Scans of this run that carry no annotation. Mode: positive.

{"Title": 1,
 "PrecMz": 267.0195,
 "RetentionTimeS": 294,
 "mass_to_charge": [96.056, 97.063, 109.063, 110.071, 112.051, 112.087, 122.071, 124.051, 124.087, 125.089, 128.082, 141.113, 167.093, 267.020],
 "intensity": [18, 8, 11, 51, 6, 6, 5, 32, 100, 7, 5, 9, 21, 71]}

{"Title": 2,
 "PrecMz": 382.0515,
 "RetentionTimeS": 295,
 "mass_to_charge": [95.061, 98.071, 110.071, 111.074, 138.066, 198.975, 200.973, 382.051],
 "intensity": [5, 3, 100, 5, 4, 11, 14, 40]}

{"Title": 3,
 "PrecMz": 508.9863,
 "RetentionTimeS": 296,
 "mass_to_charge": [96.056, 97.064, 110.071, 122.072, 124.087, 125.090, 141.114, 151.098, 167.093, 211.119, 292.882, 294.880, 296.876, 380.944, 490.975, 506.988, 508.986],
 "intensity": [12, 7, 12, 11, 100, 7, 32, 11, 11, 31, 7, 15, 5, 5, 9, 23, 42]}

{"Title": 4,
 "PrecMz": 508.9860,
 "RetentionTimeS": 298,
 "mass_to_charge": [86.097, 96.056, 97.064, 110.072, 122.071, 124.051, 124.087, 129.103, 141.114, 151.098, 167.093, 211.119, 292.882, 294.879, 430.959, 490.975, 506.988, 508.987],
 "intensity": [5, 13, 7, 13, 10, 5, 100, 5, 25, 9, 10, 28, 8, 11, 6, 9, 20, 44]}

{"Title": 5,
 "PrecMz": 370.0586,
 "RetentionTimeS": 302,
 "mass_to_charge": [83.061, 95.061, 96.063, 112.087, 121.065, 122.071, 138.066, 367.932, 368.060, 370.058],
 "intensity": [4, 100, 6, 33, 6, 9, 8, 5, 40, 49]}

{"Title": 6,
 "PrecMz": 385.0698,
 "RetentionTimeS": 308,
 "mass_to_charge": [95.061, 98.072, 110.072, 111.075, 200.974, 383.071, 385.069],
 "intensity": [8, 5, 100, 9, 6, 28, 32]}

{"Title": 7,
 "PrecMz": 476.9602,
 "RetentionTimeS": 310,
 "mass_to_charge": [82.053, 94.053, 95.061, 96.064, 110.072, 112.087, 122.072, 138.066, 139.069, 165.078, 292.881, 294.879, 296.877, 458.950, 474.961, 476.960],
 "intensity": [3, 3, 100, 5, 4, 34, 3, 55, 4, 13, 8, 17, 7, 6, 23, 57]}

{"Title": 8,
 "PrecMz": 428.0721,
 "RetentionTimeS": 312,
 "mass_to_charge": [80.050, 110.072, 122.072, 123.074, 124.051, 140.083, 394.051, 396.047, 397.049, 398.029, 412.062, 428.075],
 "intensity": [4, 4, 100, 6, 40, 4, 15, 17, 3, 9, 4, 3]}

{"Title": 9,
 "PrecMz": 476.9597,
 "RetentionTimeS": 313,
 "mass_to_charge": [95.061, 96.064, 112.087, 138.066, 139.069, 165.077, 292.881, 294.879, 296.876, 458.949, 474.961, 476.959],
 "intensity": [100, 4, 35, 53, 3, 13, 8, 17, 7, 5, 22, 53]}

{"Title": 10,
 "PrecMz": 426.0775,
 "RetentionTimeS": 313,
 "mass_to_charge": [110.072, 122.071, 123.074, 124.050, 394.051, 396.047, 426.078],
 "intensity": [5, 100, 5, 14, 12, 14, 4]}

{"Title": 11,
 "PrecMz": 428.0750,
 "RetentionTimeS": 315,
 "mass_to_charge": [80.050, 86.097, 110.071, 120.081, 122.071, 123.074, 124.051, 394.052, 396.048, 397.051, 398.032, 412.063, 428.069],
 "intensity": [3, 3, 12, 5, 100, 8, 26, 11, 15, 7, 3, 3, 4]}

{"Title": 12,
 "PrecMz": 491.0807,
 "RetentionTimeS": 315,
 "mass_to_charge": [96.056, 110.072, 122.071, 124.087, 167.093, 168.095, 278.080, 294.076, 307.910, 308.091, 356.997, 357.989, 358.998, 372.994, 374.993, 388.017, 390.017, 447.092, 449.089, 491.082],
 "intensity": [10, 12, 5, 37, 100, 7, 11, 7, 4, 5, 7, 4, 6, 6, 4, 9, 9, 14, 11, 15]}

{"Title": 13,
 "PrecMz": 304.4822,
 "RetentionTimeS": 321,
 "mass_to_charge": [106.065, 110.072, 121.064, 134.060, 135.064, 147.069, 148.076, 149.084, 150.086, 168.035, 178.086, 197.968, 199.965, 212.991, 214.989, 228.002, 229.005, 230.000, 231.004, 231.929, 246.954, 256.096, 271.120, 274.963, 275.964, 278.884, 295.969, 296.969],
 "intensity": [8, 7, 7, 80, 8, 12, 14, 100, 11, 7, 24, 14, 13, 12, 14, 92, 9, 98, 10, 6, 6, 20, 21, 5, 6, 8, 7, 8]}

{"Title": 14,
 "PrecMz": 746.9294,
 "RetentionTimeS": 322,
 "mass_to_charge": [290.901, 292.899, 294.898, 349.975, 350.978, 351.973, 352.976, 353.971, 354.974],
 "intensity": [6, 12, 4, 47, 7, 100, 12, 35, 4]}

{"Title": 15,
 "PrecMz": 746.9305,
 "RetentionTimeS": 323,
 "mass_to_charge": [290.902, 292.899, 294.897, 349.975, 350.978, 351.973, 352.976, 353.971, 354.974],
 "intensity": [6, 12, 4, 46, 7, 100, 12, 36, 4]}

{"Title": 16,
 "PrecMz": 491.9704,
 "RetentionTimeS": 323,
 "mass_to_charge": [98.071, 109.064, 110.071, 111.075, 127.098, 153.077, 489.972, 491.970],
 "intensity": [5, 5, 100, 5, 4, 10, 16, 37]}

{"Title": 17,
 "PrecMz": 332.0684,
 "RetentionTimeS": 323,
 "mass_to_charge": [122.073, 164.082, 192.078, 210.976, 212.974, 228.986, 229.989, 230.984, 231.988, 238.970, 240.968, 270.996, 272.995, 330.070, 332.068],
 "intensity": [8, 5, 10, 18, 20, 99, 11, 100, 11, 7, 8, 34, 35, 69, 77]}

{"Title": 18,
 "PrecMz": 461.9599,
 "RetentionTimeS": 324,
 "mass_to_charge": [98.071, 110.071, 111.074, 459.962, 461.960],
 "intensity": [4, 100, 6, 17, 43]}

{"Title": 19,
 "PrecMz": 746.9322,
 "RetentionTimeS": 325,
 "mass_to_charge": [290.902, 292.900, 294.899, 349.976, 350.979, 351.974, 352.977, 353.972, 354.975],
 "intensity": [8, 15, 5, 52, 8, 100, 13, 35, 4]}

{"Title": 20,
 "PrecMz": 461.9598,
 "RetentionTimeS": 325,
 "mass_to_charge": [98.072, 110.072, 111.075, 459.962, 461.960],
 "intensity": [5, 100, 6, 17, 44]}

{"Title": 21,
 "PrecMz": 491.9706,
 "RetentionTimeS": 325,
 "mass_to_charge": [98.072, 109.064, 110.072, 111.075, 122.072, 127.098, 153.077, 278.081, 294.076, 308.091, 357.001, 358.999, 372.996, 374.994, 388.018, 390.017, 447.093, 449.091, 489.973, 491.972],
 "intensity": [5, 5, 100, 5, 5, 6, 10, 10, 6, 5, 4, 4, 5, 4, 9, 8, 11, 9, 15, 35]}

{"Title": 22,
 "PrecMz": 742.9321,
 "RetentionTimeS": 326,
 "mass_to_charge": [290.902, 292.900, 349.976, 350.979, 351.973, 352.977, 353.972],
 "intensity": [13, 11, 100, 11, 84, 8, 13]}

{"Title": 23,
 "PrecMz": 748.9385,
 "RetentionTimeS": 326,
 "mass_to_charge": [290.902, 292.900, 294.898, 349.976, 350.979, 351.974, 352.977, 353.972, 354.975],
 "intensity": [6, 15, 7, 36, 6, 100, 14, 47, 6]}

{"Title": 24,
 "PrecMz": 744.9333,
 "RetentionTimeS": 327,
 "mass_to_charge": [290.902, 292.900, 349.975, 350.979, 351.973, 352.977, 353.972],
 "intensity": [10, 13, 82, 10, 100, 11, 20]}

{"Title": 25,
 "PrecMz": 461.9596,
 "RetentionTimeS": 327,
 "mass_to_charge": [98.072, 110.072, 111.074, 459.962, 461.960],
 "intensity": [4, 100, 5, 18, 44]}

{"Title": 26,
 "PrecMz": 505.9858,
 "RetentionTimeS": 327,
 "mass_to_charge": [96.056, 97.064, 110.072, 122.072, 124.087, 125.090, 141.114, 167.093, 168.096, 194.105, 210.100, 292.882, 294.879, 503.989, 505.986],
 "intensity": [27, 14, 29, 12, 100, 7, 21, 49, 4, 6, 5, 5, 9, 36, 87]}

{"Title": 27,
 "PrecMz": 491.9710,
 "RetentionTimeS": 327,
 "mass_to_charge": [98.072, 109.064, 110.072, 111.075, 122.072, 127.099, 153.078, 278.082, 294.077, 308.093, 356.999, 359.001, 372.995, 374.993, 388.020, 390.018, 447.093, 449.090, 489.974, 491.971],
 "intensity": [4, 6, 100, 7, 8, 5, 9, 9, 7, 5, 6, 5, 6, 6, 7, 6, 11, 12, 16, 33]}

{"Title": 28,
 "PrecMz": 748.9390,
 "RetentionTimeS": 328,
 "mass_to_charge": [290.902, 292.900, 294.899, 349.976, 350.979, 351.974, 352.977, 353.972, 354.975],
 "intensity": [5, 14, 6, 35, 6, 100, 14, 46, 6]}

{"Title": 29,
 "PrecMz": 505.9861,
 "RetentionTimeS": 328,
 "mass_to_charge": [82.066, 96.056, 97.064, 110.072, 122.072, 124.087, 125.090, 141.114, 167.093, 168.097, 194.104, 210.099, 292.882, 294.880, 296.878, 503.989, 505.987],
 "intensity": [3, 26, 13, 27, 9, 100, 7, 17, 46, 4, 6, 5, 5, 9, 3, 36, 78]}

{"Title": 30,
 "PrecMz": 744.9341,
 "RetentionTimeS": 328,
 "mass_to_charge": [290.902, 292.900, 349.976, 350.979, 351.974, 352.977, 353.972],
 "intensity": [10, 13, 80, 9, 100, 11, 20]}

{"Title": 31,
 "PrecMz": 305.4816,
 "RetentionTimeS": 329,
 "mass_to_charge": [106.066, 118.065, 121.065, 134.060, 135.065, 148.077, 149.084, 150.087, 190.086, 197.968, 199.966, 212.991, 214.990, 228.002, 229.005, 230.000, 231.004, 257.012, 262.871, 264.869, 274.964, 275.964, 276.886, 276.962, 278.884, 281.973, 295.971, 296.968],
 "intensity": [7, 6, 5, 78, 7, 11, 100, 10, 6, 15, 11, 15, 14, 91, 10, 96, 10, 4, 9, 16, 8, 5, 5, 4, 8, 6, 6, 7]}

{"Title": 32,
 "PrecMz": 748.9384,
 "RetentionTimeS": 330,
 "mass_to_charge": [290.903, 292.901, 294.899, 349.976, 350.980, 351.974, 352.977, 353.972, 354.975],
 "intensity": [6, 15, 6, 35, 6, 100, 14, 47, 6]}

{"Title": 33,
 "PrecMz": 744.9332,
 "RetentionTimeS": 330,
 "mass_to_charge": [290.902, 292.900, 349.976, 350.980, 351.974, 352.978, 353.972],
 "intensity": [10, 12, 82, 10, 100, 11, 21]}

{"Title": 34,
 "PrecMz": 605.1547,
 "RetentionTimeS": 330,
 "mass_to_charge": [290.902, 292.901, 294.899, 349.976, 350.980, 351.974, 352.977, 353.972, 354.976],
 "intensity": [10, 22, 8, 47, 7, 100, 12, 37, 4]}

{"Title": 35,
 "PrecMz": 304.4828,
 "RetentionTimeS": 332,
 "mass_to_charge": [91.055, 106.066, 117.058, 118.066, 121.066, 133.053, 134.061, 135.065, 148.076, 149.084, 150.087, 190.086, 197.968, 199.966, 212.992, 214.990, 228.003, 229.006, 230.001, 231.005, 257.010, 274.966, 275.964, 278.886, 281.973, 295.970, 296.970, 297.967],
 "intensity": [4, 4, 4, 7, 5, 5, 69, 7, 13, 100, 10, 4, 15, 13, 12, 12, 83, 9, 79, 10, 4, 4, 5, 6, 5, 8, 7, 4]}

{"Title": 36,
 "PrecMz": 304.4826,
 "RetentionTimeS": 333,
 "mass_to_charge": [106.065, 117.058, 118.065, 121.065, 134.061, 135.064, 148.076, 149.084, 150.087, 190.086, 197.968, 199.966, 212.991, 214.989, 228.002, 229.006, 230.000, 231.003, 257.012, 271.119, 274.964, 275.963, 276.885, 278.884, 281.972, 282.972, 295.970, 296.970],
 "intensity": [5, 3, 4, 3, 66, 7, 13, 100, 10, 4, 15, 12, 13, 13, 91, 9, 83, 9, 4, 3, 5, 5, 4, 5, 3, 5, 10, 6]}

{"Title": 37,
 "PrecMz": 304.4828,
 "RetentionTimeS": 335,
 "mass_to_charge": [106.066, 117.058, 118.065, 119.049, 121.065, 134.061, 135.064, 148.076, 149.084, 150.087, 190.086, 197.967, 199.966, 200.972, 212.990, 214.989, 228.002, 229.005, 230.000, 231.003, 257.012, 274.966, 278.884, 280.881, 295.970, 296.968],
 "intensity": [6, 4, 4, 4, 3, 68, 8, 12, 100, 9, 4, 13, 10, 3, 11, 11, 84, 7, 76, 7, 3, 4, 7, 3, 6, 7]}

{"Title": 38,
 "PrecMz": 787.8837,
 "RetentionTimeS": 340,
 "mass_to_charge": [290.901, 292.900, 349.975, 350.978, 351.973, 352.976, 353.971, 354.975],
 "intensity": [3, 8, 42, 7, 100, 13, 40, 5]}

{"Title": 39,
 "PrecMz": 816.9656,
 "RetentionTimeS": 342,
 "mass_to_charge": [95.061, 112.087, 138.066, 198.976, 200.973, 381.056, 382.059, 383.054, 384.057],
 "intensity": [7, 6, 10, 5, 3, 100, 17, 76, 13]}

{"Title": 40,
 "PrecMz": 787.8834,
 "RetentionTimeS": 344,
 "mass_to_charge": [290.902, 292.900, 349.975, 350.979, 351.973, 352.977, 353.972, 354.975],
 "intensity": [3, 7, 42, 6, 100, 13, 40, 5]}

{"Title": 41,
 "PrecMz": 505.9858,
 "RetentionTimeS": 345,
 "mass_to_charge": [82.066, 96.056, 97.064, 110.072, 122.072, 124.051, 124.087, 125.090, 141.114, 167.093, 168.096, 194.104, 210.099, 292.881, 294.880, 296.878, 503.989, 505.986],
 "intensity": [4, 28, 15, 31, 18, 4, 100, 8, 16, 50, 3, 6, 6, 5, 9, 4, 33, 71]}

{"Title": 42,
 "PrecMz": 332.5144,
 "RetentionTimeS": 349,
 "mass_to_charge": [72.081, 106.066, 118.065, 134.060, 135.064, 148.076, 149.084, 150.087, 197.968, 199.966, 204.020, 205.019, 206.018, 217.010, 218.009, 219.008, 228.002, 229.005, 230.000, 231.003, 276.886, 278.884, 279.887, 280.882, 310.002, 311.001, 324.001, 324.999],
 "intensity": [9, 4, 4, 55, 5, 10, 100, 10, 16, 15, 11, 21, 11, 5, 9, 5, 90, 8, 89, 8, 19, 35, 3, 17, 3, 3, 3, 3]}

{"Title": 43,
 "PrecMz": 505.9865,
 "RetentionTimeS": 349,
 "mass_to_charge": [80.050, 82.066, 96.056, 97.064, 110.072, 122.071, 123.075, 124.051, 124.087, 125.090, 141.113, 167.093, 168.095, 194.103, 210.098, 292.881, 294.879, 296.877, 471.961, 473.958, 475.946, 503.987, 505.985],
 "intensity": [3, 4, 27, 15, 31, 49, 4, 14, 100, 6, 17, 57, 5, 5, 5, 6, 9, 4, 3, 7, 3, 41, 89]}

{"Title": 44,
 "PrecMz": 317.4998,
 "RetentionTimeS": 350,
 "mass_to_charge": [72.081, 106.066, 110.072, 117.057, 121.065, 133.053, 134.060, 135.064, 148.076, 149.083, 150.087, 190.004, 191.004, 197.968, 199.965, 202.995, 203.993, 204.992, 224.991, 228.002, 229.005, 230.000, 231.003, 276.887, 278.884, 280.882, 295.988, 309.926],
 "intensity": [10, 4, 4, 4, 4, 3, 59, 4, 10, 90, 8, 5, 7, 5, 5, 7, 11, 4, 4, 100, 9, 84, 7, 6, 9, 3, 4, 4]}

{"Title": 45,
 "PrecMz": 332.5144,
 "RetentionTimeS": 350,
 "mass_to_charge": [72.081, 106.065, 118.065, 121.065, 134.060, 135.063, 148.076, 149.083, 150.087, 197.968, 199.965, 204.020, 205.019, 206.018, 217.009, 218.008, 219.008, 228.002, 229.005, 230.000, 231.003, 276.886, 278.884, 280.882, 324.000],
 "intensity": [10, 4, 4, 4, 56, 5, 12, 100, 9, 15, 14, 10, 21, 11, 4, 9, 4, 90, 9, 89, 8, 18, 36, 17, 3]}

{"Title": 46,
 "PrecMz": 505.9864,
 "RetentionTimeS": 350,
 "mass_to_charge": [82.066, 96.056, 97.064, 110.072, 122.071, 123.076, 124.051, 124.087, 125.090, 141.113, 167.093, 168.095, 194.104, 210.099, 292.881, 294.879, 296.877, 473.956, 475.942, 503.987, 505.985],
 "intensity": [3, 26, 13, 29, 49, 3, 22, 100, 8, 16, 66, 6, 5, 5, 6, 9, 3, 7, 7, 38, 82]}

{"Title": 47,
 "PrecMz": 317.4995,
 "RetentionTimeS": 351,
 "mass_to_charge": [72.082, 106.066, 110.071, 118.065, 121.065, 134.060, 135.064, 148.076, 149.083, 150.087, 190.004, 191.003, 197.967, 199.965, 202.993, 203.993, 204.992, 224.990, 228.002, 229.006, 230.000, 231.002, 276.886, 278.883, 280.881, 295.987, 296.985, 309.926],
 "intensity": [10, 3, 4, 4, 3, 61, 4, 10, 97, 6, 5, 7, 6, 6, 5, 11, 3, 3, 100, 8, 87, 6, 5, 10, 4, 3, 3, 4]}

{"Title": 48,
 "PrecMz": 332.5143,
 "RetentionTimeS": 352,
 "mass_to_charge": [72.081, 106.065, 118.065, 121.065, 133.052, 134.060, 135.063, 148.076, 149.083, 150.087, 197.967, 199.965, 204.020, 205.019, 206.018, 217.009, 218.008, 219.007, 228.002, 229.005, 230.000, 231.003, 276.886, 278.884, 279.887, 280.882, 311.002, 324.000],
 "intensity": [10, 5, 4, 3, 3, 58, 5, 11, 100, 10, 17, 15, 12, 21, 10, 5, 9, 5, 94, 10, 92, 9, 18, 39, 3, 17, 3, 3]}

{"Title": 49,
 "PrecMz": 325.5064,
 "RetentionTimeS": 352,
 "mass_to_charge": [72.082, 106.065, 118.065, 121.065, 134.060, 135.063, 148.075, 149.083, 150.087, 197.013, 197.968, 198.011, 199.010, 199.966, 210.002, 211.001, 212.000, 228.002, 229.005, 230.000, 231.003, 276.885, 278.884, 280.882, 302.996, 321.944, 323.942],
 "intensity": [8, 5, 7, 4, 56, 6, 11, 100, 7, 9, 14, 14, 6, 12, 5, 10, 4, 95, 10, 97, 10, 12, 23, 11, 4, 10, 19]}

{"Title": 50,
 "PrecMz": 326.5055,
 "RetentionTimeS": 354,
 "mass_to_charge": [72.082, 106.066, 118.066, 121.065, 133.052, 134.060, 135.064, 148.076, 149.083, 150.087, 197.012, 197.968, 198.011, 199.010, 199.966, 210.002, 211.001, 212.000, 228.002, 229.005, 230.000, 231.003, 276.886, 278.884, 280.881, 303.994, 321.944, 323.942],
 "intensity": [6, 4, 4, 3, 3, 56, 4, 11, 100, 9, 8, 11, 13, 7, 14, 4, 8, 4, 95, 10, 96, 10, 11, 24, 12, 3, 8, 16]}

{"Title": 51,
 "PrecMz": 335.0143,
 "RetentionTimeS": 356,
 "mass_to_charge": [72.081, 106.066, 118.065, 134.060, 135.064, 148.076, 149.083, 150.087, 197.967, 199.965, 204.019, 205.019, 206.018, 218.008, 219.008, 228.001, 229.005, 229.999, 231.003, 276.886, 278.883, 279.887, 280.881, 311.002, 324.999, 333.015],
 "intensity": [9, 4, 3, 48, 5, 9, 83, 9, 12, 17, 5, 24, 12, 10, 5, 66, 9, 100, 11, 8, 34, 3, 18, 4, 4, 3]}

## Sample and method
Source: Pseudoceratina (sponge)
Preparation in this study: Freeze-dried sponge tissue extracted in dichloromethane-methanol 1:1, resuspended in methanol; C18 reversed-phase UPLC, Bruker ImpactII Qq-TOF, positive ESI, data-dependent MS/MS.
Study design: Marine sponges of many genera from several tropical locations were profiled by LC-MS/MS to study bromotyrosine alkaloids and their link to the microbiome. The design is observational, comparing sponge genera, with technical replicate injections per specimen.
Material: frozen sponge tissue
Extract: dichloromethane-methanol (1:1)
Method: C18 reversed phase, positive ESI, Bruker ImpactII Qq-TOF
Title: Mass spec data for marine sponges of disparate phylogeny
